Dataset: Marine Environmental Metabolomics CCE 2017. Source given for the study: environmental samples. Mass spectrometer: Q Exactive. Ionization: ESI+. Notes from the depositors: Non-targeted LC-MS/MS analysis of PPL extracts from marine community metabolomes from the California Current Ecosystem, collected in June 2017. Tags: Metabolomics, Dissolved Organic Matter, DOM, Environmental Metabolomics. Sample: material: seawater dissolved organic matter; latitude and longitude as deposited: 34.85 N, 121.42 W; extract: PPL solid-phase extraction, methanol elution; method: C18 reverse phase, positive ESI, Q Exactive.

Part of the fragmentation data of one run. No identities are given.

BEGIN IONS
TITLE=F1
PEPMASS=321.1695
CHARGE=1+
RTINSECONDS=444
321.1692 100
303.1588 57
275.1643 36
257.1538 30
285.1488 25
261.1488 25
159.1169 20
229.1588 19
145.1015 18
303.1948 18
END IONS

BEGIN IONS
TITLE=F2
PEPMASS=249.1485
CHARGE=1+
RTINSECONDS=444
249.1479 100
231.1382 48
189.1276 40
119.0855 36
137.0601 34
133.1012 27
203.1431 27
231.1013 23
131.0858 22
161.0963 22
END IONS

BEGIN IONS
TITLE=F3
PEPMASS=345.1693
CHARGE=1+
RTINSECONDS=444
345.1684 100
327.1590 15
299.1644 13
281.1535 6
121.1013 5
119.0857 5
253.1590 5
171.1170 4
107.0855 4
257.1534 4
END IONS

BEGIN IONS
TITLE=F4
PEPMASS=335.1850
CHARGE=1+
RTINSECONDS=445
335.1845 100
317.1750 62
271.1694 37
289.1801 26
317.1379 26
299.1638 22
107.0855 20
271.1331 20
275.1644 19
145.1014 19
END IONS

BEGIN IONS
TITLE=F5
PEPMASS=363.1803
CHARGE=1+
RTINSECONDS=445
363.1795 100
345.1700 42
299.1646 33
327.1592 26
317.1751 23
271.1693 17
157.1015 16
119.0857 16
159.1167 15
281.1540 15
END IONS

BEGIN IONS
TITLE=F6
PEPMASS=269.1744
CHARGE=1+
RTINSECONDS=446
155.1068 100
113.0962 42
97.0649 20
95.0856 10
99.0442 10
137.0962 3
107.0857 3
251.1638 3
121.1012 2
254.1056 2
END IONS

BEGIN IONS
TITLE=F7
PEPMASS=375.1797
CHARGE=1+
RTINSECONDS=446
375.1784 100
357.1692 19
329.1748 15
357.2080 15
311.1642 12
157.1016 10
269.1528 10
119.0856 10
121.1014 9
283.1689 9
END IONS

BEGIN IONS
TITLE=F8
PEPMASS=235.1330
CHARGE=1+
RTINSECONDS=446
179.0704 100
235.1325 63
217.1226 38
189.1276 30
175.1119 28
175.0757 20
83.0493 15
147.1171 12
151.0757 11
119.0856 11
END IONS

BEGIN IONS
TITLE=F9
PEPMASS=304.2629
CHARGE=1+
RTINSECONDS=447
304.2631 100
286.2526 23
166.1592 14
112.1121 12
138.1279 6
81.0702 4
107.0856 4
125.1201 3
93.0699 3
232.2058 3
END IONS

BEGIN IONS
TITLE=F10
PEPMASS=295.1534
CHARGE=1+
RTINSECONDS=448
155.1068 100
237.1118 60
295.1527 52
277.1435 33
231.1382 29
139.0390 28
193.0860 26
119.0857 24
217.1229 23
121.1012 23
END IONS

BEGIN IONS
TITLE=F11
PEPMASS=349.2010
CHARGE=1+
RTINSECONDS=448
349.2004 100
331.1902 32
151.0755 28
121.0650 27
331.1532 21
285.1845 20
313.1793 20
303.1588 19
285.1485 18
107.0856 17
END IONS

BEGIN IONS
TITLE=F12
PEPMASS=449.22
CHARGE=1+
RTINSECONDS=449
145.1013 100
431.2061 95
385.2016 93
161.1299 91
109.0650 80
95.0857 77
109.1015 76
119.0859 74
447.3469 74
107.0857 71
END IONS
